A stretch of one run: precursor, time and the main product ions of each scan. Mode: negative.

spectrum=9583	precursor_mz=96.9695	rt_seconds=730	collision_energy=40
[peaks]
78.959 / 100
96.970 / 19

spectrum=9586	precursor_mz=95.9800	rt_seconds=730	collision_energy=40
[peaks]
77.970 / 100
78.959 / 98
95.980 / 44

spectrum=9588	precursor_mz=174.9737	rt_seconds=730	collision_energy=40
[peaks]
78.959 / 42
156.946 / 100

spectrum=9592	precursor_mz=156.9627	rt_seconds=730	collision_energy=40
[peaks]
78.959 / 100

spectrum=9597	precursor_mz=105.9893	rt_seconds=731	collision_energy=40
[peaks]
59.996 / 100
78.959 / 26
105.989 / 14

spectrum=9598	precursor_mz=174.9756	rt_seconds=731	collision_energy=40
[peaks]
78.959 / 40
156.946 / 100

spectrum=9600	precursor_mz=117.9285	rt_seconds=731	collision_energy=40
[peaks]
74.025 / 1
78.959 / 6
100.926 / 22
117.929 / 100

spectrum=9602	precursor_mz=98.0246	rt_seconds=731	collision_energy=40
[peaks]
59.401 / 2
70.030 / 5
98.025 / 100

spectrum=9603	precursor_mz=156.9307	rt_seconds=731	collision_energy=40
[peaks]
78.959 / 100

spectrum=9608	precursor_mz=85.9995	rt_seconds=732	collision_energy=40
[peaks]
78.959 / 100
86.000 / 72

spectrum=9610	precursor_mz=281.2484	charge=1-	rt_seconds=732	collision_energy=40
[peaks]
78.959 / 15
105.970 / 10
281.248 / 100

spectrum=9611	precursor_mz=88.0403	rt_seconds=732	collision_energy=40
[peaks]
78.959 / 93
80.963 / 80
88.040 / 100

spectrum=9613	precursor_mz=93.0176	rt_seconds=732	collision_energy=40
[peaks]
65.039 / 20
73.011 / 45
74.991 / 100
76.988 / 48

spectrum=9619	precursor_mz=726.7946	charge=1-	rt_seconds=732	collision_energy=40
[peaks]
78.959 / 10
156.946 / 14
276.890 / 11
278.868 / 29
338.860 / 5
356.856 / 52
374.867 / 100
550.831 / 23

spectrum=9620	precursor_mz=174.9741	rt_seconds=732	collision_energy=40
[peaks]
78.959 / 41
156.946 / 100

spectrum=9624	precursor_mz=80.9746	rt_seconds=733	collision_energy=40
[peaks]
62.964 / 6
78.959 / 100
80.975 / 94

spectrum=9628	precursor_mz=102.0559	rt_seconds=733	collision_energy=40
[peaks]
73.029 / 29
102.056 / 100

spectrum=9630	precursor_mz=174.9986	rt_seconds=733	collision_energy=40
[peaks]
78.959 / 41
156.946 / 100

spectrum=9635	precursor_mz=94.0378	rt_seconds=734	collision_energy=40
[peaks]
66.035 / 10
66.043 / 2
75.990 / 2
76.970 / 44
78.959 / 35
94.038 / 100

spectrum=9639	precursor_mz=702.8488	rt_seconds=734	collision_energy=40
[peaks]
78.959 / 8
156.946 / 65
174.957 / 100
350.920 / 41

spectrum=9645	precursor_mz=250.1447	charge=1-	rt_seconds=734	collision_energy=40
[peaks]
68.018 / 2
78.959 / 16
112.000 / 2
137.024 / 2
178.051 / 11
179.059 / 3
216.851 / 10
218.118 / 2
228.902 / 2
228.924 / 4
231.874 / 18
234.113 / 3
244.857 / 3
250.145 / 100

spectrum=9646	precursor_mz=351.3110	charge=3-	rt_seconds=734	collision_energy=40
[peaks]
78.959 / 9
156.946 / 58
174.957 / 100

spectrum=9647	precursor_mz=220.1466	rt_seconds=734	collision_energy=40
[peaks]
55.044 / 1
55.047 / 2
134.068 / 1
148.053 / 7
165.817 / 1
205.123 / 27
220.147 / 100

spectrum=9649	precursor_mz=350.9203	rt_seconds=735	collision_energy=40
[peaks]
78.959 / 18
156.946 / 75
174.957 / 100

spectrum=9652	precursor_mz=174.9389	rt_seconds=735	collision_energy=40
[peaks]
78.959 / 42
156.946 / 100

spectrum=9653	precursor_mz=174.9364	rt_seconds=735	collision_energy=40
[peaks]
78.959 / 42
156.946 / 100

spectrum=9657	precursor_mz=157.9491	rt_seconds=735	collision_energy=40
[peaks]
78.959 / 100
79.963 / 8
80.963 / 8
157.949 / 77

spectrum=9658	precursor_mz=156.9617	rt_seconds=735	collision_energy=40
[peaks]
78.959 / 100

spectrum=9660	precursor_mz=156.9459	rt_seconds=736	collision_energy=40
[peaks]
78.959 / 100
156.946 / 91

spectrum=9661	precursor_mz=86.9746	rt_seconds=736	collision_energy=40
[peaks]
78.959 / 100

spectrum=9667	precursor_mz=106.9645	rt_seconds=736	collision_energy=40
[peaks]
65.014 / 6
76.980 / 26
78.959 / 100

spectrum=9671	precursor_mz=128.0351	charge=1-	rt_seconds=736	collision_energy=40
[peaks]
59.168 / 1
71.509 / 1
75.827 / 1
81.478 / 1
82.030 / 1
86.075 / 1
128.035 / 100

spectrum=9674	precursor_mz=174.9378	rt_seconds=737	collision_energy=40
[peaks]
78.959 / 40
156.946 / 100

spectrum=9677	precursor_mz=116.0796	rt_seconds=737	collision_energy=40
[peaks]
99.926 / 100
116.080 / 10

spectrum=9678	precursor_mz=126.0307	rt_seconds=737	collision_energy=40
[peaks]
55.030 / 17
78.959 / 24
126.031 / 100

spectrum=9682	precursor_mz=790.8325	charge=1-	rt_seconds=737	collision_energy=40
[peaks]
78.959 / 14
156.946 / 63
174.956 / 100
208.819 / 5
287.194 / 5
350.922 / 36
526.882 / 7
659.117 / 6
746.828 / 5
765.916 / 5

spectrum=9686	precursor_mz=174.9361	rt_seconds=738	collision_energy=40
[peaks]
78.959 / 43
156.946 / 100

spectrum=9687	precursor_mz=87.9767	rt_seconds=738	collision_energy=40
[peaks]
78.959 / 100
80.963 / 58

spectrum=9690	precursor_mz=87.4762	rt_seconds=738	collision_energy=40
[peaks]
78.959 / 100

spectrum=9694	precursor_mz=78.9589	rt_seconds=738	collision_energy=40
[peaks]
78.959 / 100

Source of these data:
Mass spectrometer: Thermo Q Exactive HF-X Orbitrap
This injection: run type: pooled QC; method: data-dependent MS/MS, negative mode; material: Brain; chromatography: HILIC; SeQuant ZIC- pHILIC (150 x 2.1mm,5um)
Project: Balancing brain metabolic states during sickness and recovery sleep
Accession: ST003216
